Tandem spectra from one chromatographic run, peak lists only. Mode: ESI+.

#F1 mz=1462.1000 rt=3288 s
367.177 | 5
545.617 | 9
551.484 | 22
573.625 | 13
669.503 | 9
716.721 | 9
719.554 | 17
720.519 | 39
728.512 | 99
729.481 | 10
730.584 | 5
731.708 | 58
748.761 | 13
756.727 | 100
758.689 | 8
760.681 | 17
769.928 | 11
899.764 | 11
912.112 | 9
914.770 | 43
1018.791 | 9
1192.161 | 9
1310.057 | 11
1363.806 | 7
1374.714 | 6
1403.207 | 27

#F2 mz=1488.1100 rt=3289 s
570.475 | 2
571.497 | 3
573.447 | 4
694.590 | 4
695.641 | 4
697.655 | 4
748.717 | 7
752.661 | 2
753.698 | 13
754.652 | 27
756.704 | 24
757.580 | 10
993.202 | 3
1121.012 | 100
1122.047 | 6
1360.134 | 2

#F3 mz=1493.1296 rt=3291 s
734.595 | 100
735.600 | 14
736.630 | 6
748.640 | 16
749.640 | 2
757.679 | 4
758.655 | 12
759.719 | 21
760.613 | 97
773.599 | 2
774.616 | 15
917.753 | 5
943.702 | 6
1127.849 | 3
1435.145 | 6

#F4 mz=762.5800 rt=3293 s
183.973 | 100
184.982 | 27
186.021 | 8
378.238 | 31
385.257 | 12
478.342 | 21
479.308 | 4
551.578 | 3
577.640 | 2
634.339 | 4
703.480 | 3
719.608 | 3
744.592 | 7

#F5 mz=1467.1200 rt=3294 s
731.818 | 8
732.679 | 98
733.686 | 91
734.675 | 92
735.654 | 100
736.650 | 9
746.694 | 12
747.660 | 13
748.654 | 14
749.747 | 14
818.828 | 2
915.943 | 4
916.766 | 5
917.816 | 14
918.771 | 27
919.845 | 18
1408.305 | 15

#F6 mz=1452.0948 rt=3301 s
478.561 | 2
692.752 | 2
716.696 | 3
717.826 | 9
718.660 | 100
719.629 | 96
720.576 | 2
732.663 | 10
733.704 | 9
734.751 | 82
735.668 | 67
736.708 | 5
748.640 | 11
749.671 | 13
761.066 | 4
803.777 | 2
901.818 | 5
917.756 | 11
918.843 | 5
1394.248 | 11

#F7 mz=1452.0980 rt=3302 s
716.664 | 4
717.624 | 9
718.617 | 100
732.721 | 13
734.619 | 63
735.575 | 6
736.692 | 3
748.660 | 15
901.792 | 5
917.701 | 9
918.667 | 3
1393.172 | 5

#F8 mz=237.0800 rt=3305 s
116.968 | 55
134.979 | 8
152.989 | 2
195.036 | 100
237.082 | 16

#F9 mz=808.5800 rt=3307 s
184.035 | 100
185.147 | 2
623.630 | 7
624.641 | 3
625.645 | 3
667.588 | 11
685.532 | 3
748.602 | 18
749.601 | 18
750.704 | 6
790.649 | 11

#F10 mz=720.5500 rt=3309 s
170.037 | 2
183.995 | 59
184.981 | 4
551.550 | 53
577.645 | 10
578.584 | 14
579.548 | 100
580.472 | 2
596.567 | 6

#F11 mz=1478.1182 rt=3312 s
718.669 | 21
732.533 | 2
733.798 | 2
734.710 | 61
735.644 | 4
742.761 | 4
744.601 | 100
746.652 | 3
748.698 | 8
758.784 | 17
760.719 | 12
762.773 | 2
917.657 | 7
927.783 | 5
1419.140 | 4

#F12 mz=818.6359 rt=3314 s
184.023 | 15
552.368 | 2
562.385 | 2
633.695 | 10
677.583 | 98
678.250 | 4
758.667 | 7
759.552 | 9
760.614 | 100
761.605 | 3
775.613 | 4
800.668 | 7

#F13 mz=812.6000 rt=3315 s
184.008 | 100
185.020 | 22
186.045 | 5
262.096 | 4
627.622 | 20
753.640 | 3

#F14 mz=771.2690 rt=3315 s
184.048 | 43
184.943 | 4
412.295 | 3
589.660 | 3
629.679 | 4
630.587 | 7
631.681 | 13
649.688 | 4
673.612 | 11
674.672 | 7
712.522 | 10
713.539 | 100
714.523 | 3
728.565 | 6
729.571 | 53

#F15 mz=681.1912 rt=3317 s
162.994 | 12
206.985 | 7
237.018 | 100
237.762 | 2
281.005 | 2
311.062 | 13
385.078 | 11
429.080 | 3
459.102 | 10

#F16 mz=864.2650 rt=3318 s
266.967 | 4
281.009 | 13
340.976 | 8
355.045 | 85
355.899 | 3
371.058 | 18
429.106 | 20
445.107 | 19
503.111 | 25
519.210 | 9
577.087 | 17
593.096 | 4
782.670 | 9
799.078 | 4
813.271 | 2
815.130 | 100
829.249 | 28

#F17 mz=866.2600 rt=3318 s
266.986 | 4
269.053 | 4
281.167 | 9
282.102 | 5
283.082 | 5
341.054 | 8
342.096 | 2
343.095 | 5
355.104 | 56
356.071 | 23
357.070 | 37
371.143 | 11
372.108 | 7
373.103 | 6
429.121 | 10
430.242 | 10
431.152 | 11
445.212 | 6
446.111 | 10
447.112 | 13
503.147 | 14
504.168 | 14
505.126 | 16
520.463 | 3
521.203 | 4
576.971 | 8
578.072 | 8
579.167 | 12
595.222 | 4
783.712 | 2
784.770 | 4
801.301 | 4
815.421 | 3
816.660 | 36
817.281 | 100
831.365 | 35

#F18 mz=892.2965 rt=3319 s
266.974 | 7
280.975 | 16
340.953 | 12
355.012 | 100
371.079 | 23
429.131 | 25
445.135 | 22
503.116 | 26
519.123 | 9
577.068 | 16
593.136 | 3
725.423 | 2
813.604 | 4
815.125 | 47
829.195 | 22
832.542 | 3
873.859 | 3
874.768 | 3

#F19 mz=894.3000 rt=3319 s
267.048 | 6
267.978 | 5
269.035 | 7
281.029 | 23
282.056 | 10
283.049 | 7
341.149 | 16
343.210 | 10
355.059 | 80
356.041 | 50
357.156 | 66
358.132 | 4
371.143 | 18
372.176 | 12
373.156 | 14
429.123 | 13
430.171 | 14
431.133 | 24
445.158 | 21
446.204 | 16
447.209 | 17
503.080 | 19
504.307 | 11
505.129 | 27
519.093 | 10
519.989 | 5
521.260 | 13
578.093 | 9
579.104 | 21
800.927 | 6
817.084 | 100
830.522 | 6
831.319 | 42
835.677 | 5
875.676 | 5
876.689 | 5

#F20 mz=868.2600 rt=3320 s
269.056 | 3
281.074 | 4
282.134 | 4
283.111 | 7
343.053 | 6
355.039 | 21
356.017 | 19
357.032 | 39
358.064 | 13
359.159 | 12
371.154 | 2
372.120 | 3
373.136 | 5
374.129 | 3
429.158 | 4
431.066 | 9
432.239 | 3
433.091 | 5
447.115 | 6
448.211 | 6
449.154 | 7
504.156 | 3
505.174 | 11
506.172 | 6
507.163 | 7
521.208 | 4
579.241 | 8
580.196 | 4
581.091 | 9
597.158 | 3
683.659 | 5
803.194 | 4
817.124 | 4
819.032 | 100
832.141 | 2
833.206 | 33

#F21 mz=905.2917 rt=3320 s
184.155 | 24
294.107 | 21
353.094 | 86
354.106 | 99
478.457 | 24
479.457 | 37
550.251 | 27
566.138 | 23
628.751 | 22
635.415 | 28
638.219 | 29
639.481 | 24
649.403 | 25
660.707 | 20
698.147 | 37
703.596 | 28
741.983 | 20
756.564 | 19
757.796 | 19
774.773 | 31
782.638 | 19
787.821 | 19
817.173 | 28
823.891 | 18
829.402 | 20
832.666 | 18
842.781 | 25
844.686 | 37
845.603 | 43
846.452 | 59
849.651 | 39
859.786 | 21
860.630 | 32
863.257 | 18
886.825 | 81
887.842 | 100

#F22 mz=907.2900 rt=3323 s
223.162 | 11
277.335 | 14
281.270 | 22
322.208 | 18
355.289 | 26
356.150 | 41
360.236 | 16
429.164 | 13
430.201 | 49
435.522 | 19
473.114 | 11
478.334 | 12
504.549 | 17
522.517 | 12
544.637 | 10
609.347 | 18
631.692 | 12
635.554 | 15
651.220 | 10
707.853 | 25
742.297 | 30
747.848 | 10
748.691 | 17
761.024 | 12
792.638 | 16
806.879 | 11
831.875 | 11
832.697 | 14
846.403 | 19
847.663 | 32
861.643 | 11
862.625 | 11
871.724 | 13
888.872 | 42
889.876 | 100
890.824 | 20

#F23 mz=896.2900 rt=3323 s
237.169 | 8
269.033 | 9
281.111 | 19
282.048 | 8
283.113 | 11
343.078 | 11
355.171 | 54
356.136 | 42
357.159 | 100
358.085 | 32
359.157 | 27
371.183 | 13
373.129 | 26
374.121 | 8
429.191 | 9
430.175 | 14
431.247 | 11
432.486 | 8
445.292 | 14
447.207 | 15
448.378 | 18
449.233 | 12
505.272 | 24
506.248 | 12
507.267 | 26
521.117 | 10
580.144 | 11
581.174 | 11
711.824 | 12
756.690 | 13
818.578 | 33
819.392 | 67
833.275 | 47
836.722 | 15
877.978 | 8
878.663 | 20

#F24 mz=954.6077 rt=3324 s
348.196 | 8
370.033 | 19
371.205 | 11
478.336 | 16
509.532 | 10
530.348 | 8
554.302 | 20
579.439 | 9
593.607 | 7
612.555 | 13
624.456 | 8
669.310 | 10
693.307 | 9
694.670 | 7
698.352 | 17
706.503 | 9
709.544 | 12
710.778 | 14
751.646 | 10
772.747 | 8
779.305 | 10
781.583 | 8
784.981 | 12
787.647 | 23
828.625 | 8
838.639 | 7
847.609 | 12
850.403 | 8
863.571 | 9
880.364 | 16
893.343 | 11
894.687 | 18
895.687 | 25
922.564 | 9
925.774 | 11
936.798 | 100

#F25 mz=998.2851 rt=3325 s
267.047 | 6
281.041 | 19
295.194 | 2
325.063 | 3
341.095 | 9
355.106 | 26
371.133 | 11
415.178 | 3
429.116 | 49
445.230 | 9
503.220 | 37
519.289 | 5
577.002 | 4
651.301 | 3
725.290 | 3
963.282 | 100

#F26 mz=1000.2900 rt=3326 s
267.066 | 5
281.115 | 15
282.080 | 9
325.256 | 3
341.124 | 10
355.198 | 13
356.194 | 6
357.066 | 11
371.184 | 11
372.378 | 7
373.129 | 4
429.194 | 31
430.176 | 3
431.220 | 15
432.325 | 2
445.232 | 6
446.265 | 4
447.176 | 3
462.988 | 3
503.184 | 23
505.146 | 17
521.146 | 4
653.002 | 4
725.821 | 2
743.164 | 3
760.599 | 2
941.071 | 2
961.680 | 2
964.042 | 8
965.293 | 100

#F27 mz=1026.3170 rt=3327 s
221.002 | 3
251.004 | 5
264.997 | 2
267.058 | 17
281.062 | 42
283.073 | 2
285.096 | 3
294.984 | 3
325.084 | 7
341.043 | 31
355.138 | 58
371.089 | 35
415.131 | 5
429.059 | 100
445.170 | 27
503.189 | 99
503.953 | 5
519.176 | 8
551.578 | 3
725.250 | 5
741.322 | 3
882.129 | 3
947.253 | 2
963.176 | 50
963.997 | 3
1009.045 | 2

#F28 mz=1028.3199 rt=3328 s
250.916 | 9
266.955 | 20
268.975 | 24
281.055 | 57
282.024 | 16
283.117 | 27
327.011 | 11
341.031 | 27
355.030 | 39
356.053 | 28
357.037 | 24
359.049 | 8
371.098 | 66
372.062 | 16
373.082 | 17
415.113 | 14
429.169 | 69
430.188 | 36
431.135 | 100
431.977 | 14
445.090 | 17
446.102 | 26
447.150 | 48
503.149 | 45
504.218 | 53
505.173 | 75
579.300 | 14
661.145 | 14
717.501 | 12
870.171 | 15
903.765 | 13
949.322 | 13
964.266 | 25
965.222 | 93
967.978 | 12
969.937 | 10

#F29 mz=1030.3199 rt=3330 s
222.029 | 16
248.988 | 13
270.068 | 11
281.115 | 24
282.269 | 20
282.966 | 49
343.019 | 33
345.124 | 9
355.079 | 32
356.136 | 38
357.069 | 37
358.236 | 21
372.186 | 28
373.192 | 23
374.060 | 9
375.292 | 10
429.115 | 34
430.108 | 58
431.204 | 88
432.072 | 32
433.287 | 15
446.150 | 26
447.131 | 20
504.190 | 36
505.222 | 69
506.209 | 24
507.119 | 15
579.170 | 17
750.836 | 9
769.920 | 14
860.687 | 13
951.454 | 14
966.177 | 17
967.250 | 100
973.487 | 17
974.552 | 16

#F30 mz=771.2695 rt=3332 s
183.992 | 100
184.990 | 10
186.055 | 5
587.572 | 2
588.510 | 2
627.578 | 7
628.591 | 18
629.551 | 71
630.573 | 54
647.498 | 4
673.517 | 9
711.510 | 12
712.531 | 17
727.495 | 13
728.593 | 7
752.768 | 3
753.751 | 3

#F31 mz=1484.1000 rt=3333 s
296.266 | 4
496.362 | 13
566.428 | 9
585.646 | 4
703.393 | 8
707.587 | 7
734.653 | 84
745.786 | 16
748.909 | 26
749.546 | 24
750.703 | 100
752.518 | 6
761.660 | 7
764.924 | 11
766.575 | 3
776.679 | 3
1357.826 | 16
1425.152 | 8

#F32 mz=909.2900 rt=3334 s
237.152 | 6
283.282 | 75
284.342 | 12
311.290 | 7
341.175 | 8
356.068 | 10
357.002 | 9
371.112 | 6
428.969 | 14
430.067 | 7
430.973 | 9
432.239 | 15
479.653 | 7
506.299 | 9
520.209 | 7
582.484 | 6
593.379 | 7
649.578 | 100
724.628 | 12
726.610 | 7
749.430 | 20
756.281 | 11
757.896 | 7
789.705 | 8
821.287 | 7
845.976 | 7
848.676 | 17
849.592 | 91
850.635 | 33
872.928 | 15
874.220 | 10
875.087 | 6
877.640 | 7
881.564 | 7
890.996 | 40
891.805 | 24

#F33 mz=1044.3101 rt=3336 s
268.104 | 17
280.121 | 14
385.138 | 13
528.562 | 19
536.232 | 19
608.234 | 25
639.448 | 16
648.730 | 19
700.262 | 18
735.650 | 16
756.644 | 18
760.610 | 32
761.543 | 49
773.655 | 18
775.898 | 21
781.563 | 15
783.868 | 20
786.496 | 15
787.792 | 32
802.475 | 18
826.675 | 23
864.065 | 24
897.016 | 22
938.548 | 28
941.866 | 29
945.881 | 63
956.545 | 19
968.804 | 22
984.567 | 100
985.876 | 62
988.861 | 13
990.890 | 18
999.807 | 21
1007.841 | 33
1026.844 | 88
1027.936 | 31

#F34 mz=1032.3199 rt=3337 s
282.286 | 23
283.061 | 80
284.037 | 44
288.005 | 21
299.028 | 26
329.027 | 30
344.052 | 21
355.123 | 16
356.119 | 33
357.076 | 40
360.191 | 17
372.162 | 31
373.193 | 36
374.290 | 49
429.092 | 25
430.430 | 26
431.181 | 91
432.185 | 43
433.175 | 58
435.072 | 36
446.038 | 24
447.219 | 42
477.222 | 18
503.208 | 28
504.325 | 47
505.110 | 22
506.165 | 58
507.201 | 100
844.932 | 22
891.841 | 26
908.205 | 28
969.237 | 85
972.144 | 22
988.307 | 22
991.291 | 20
1014.591 | 48

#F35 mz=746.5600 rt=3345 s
184.016 | 44
184.943 | 4
577.599 | 26
603.585 | 9
604.605 | 13
605.596 | 100
606.417 | 2
687.529 | 3
703.510 | 20

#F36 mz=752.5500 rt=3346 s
361.312 | 2
362.294 | 3
363.304 | 7
364.260 | 29
365.271 | 41
366.259 | 20
387.291 | 8
388.282 | 23
389.294 | 12
390.285 | 28
391.266 | 13
392.261 | 10
416.373 | 3
611.558 | 100
612.388 | 2
734.607 | 22

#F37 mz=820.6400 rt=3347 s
183.997 | 41
564.364 | 2
635.693 | 4
651.675 | 11
678.622 | 3
679.601 | 100
680.526 | 3
749.778 | 2
760.653 | 3
761.621 | 13
762.631 | 24
771.385 | 2
802.627 | 10
803.757 | 2

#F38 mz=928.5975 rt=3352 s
242.262 | 7
351.115 | 22
353.107 | 8
370.331 | 7
506.362 | 11
508.545 | 11
560.600 | 7
562.417 | 7
572.991 | 7
668.664 | 8
686.619 | 11
710.586 | 14
727.777 | 9
728.844 | 8
732.681 | 7
768.939 | 7
771.646 | 7
776.748 | 9
777.807 | 7
782.567 | 74
784.657 | 7
787.829 | 17
852.741 | 14
857.689 | 16
864.889 | 20
868.498 | 30
869.130 | 18
869.754 | 35
892.881 | 12
894.032 | 19
896.563 | 19
897.512 | 7
899.929 | 9
910.485 | 100
911.267 | 34
919.433 | 9

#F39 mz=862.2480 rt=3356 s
183.951 | 100
184.992 | 4
207.058 | 5
207.969 | 3
223.223 | 5
266.994 | 8
281.092 | 12
297.195 | 4
340.989 | 23
355.062 | 39
371.044 | 46
429.073 | 46
445.065 | 72
447.045 | 12
464.505 | 4
476.385 | 3
503.153 | 6
519.017 | 12
569.364 | 3
604.956 | 3
655.608 | 3
675.716 | 3
677.575 | 12
757.056 | 5
760.657 | 14
761.609 | 4
764.844 | 3
774.594 | 4
775.516 | 13
776.153 | 4
799.845 | 3
801.747 | 8
802.755 | 11
803.713 | 7
843.701 | 8
844.799 | 12

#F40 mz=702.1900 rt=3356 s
237.079 | 100
238.080 | 27
239.076 | 34
311.098 | 3
313.095 | 2

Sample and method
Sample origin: Mus musculus
MS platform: LTQ Orbitrap Velos
Preparation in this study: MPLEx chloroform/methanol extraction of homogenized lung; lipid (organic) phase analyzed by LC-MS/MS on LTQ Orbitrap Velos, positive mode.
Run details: material: lung; method: lipidomics LC-MS/MS positive mode, LTQ Orbitrap Velos; time: 1 days
Project: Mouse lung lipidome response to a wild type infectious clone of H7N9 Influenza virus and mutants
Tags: omics, lipidomics, H7N9
Repository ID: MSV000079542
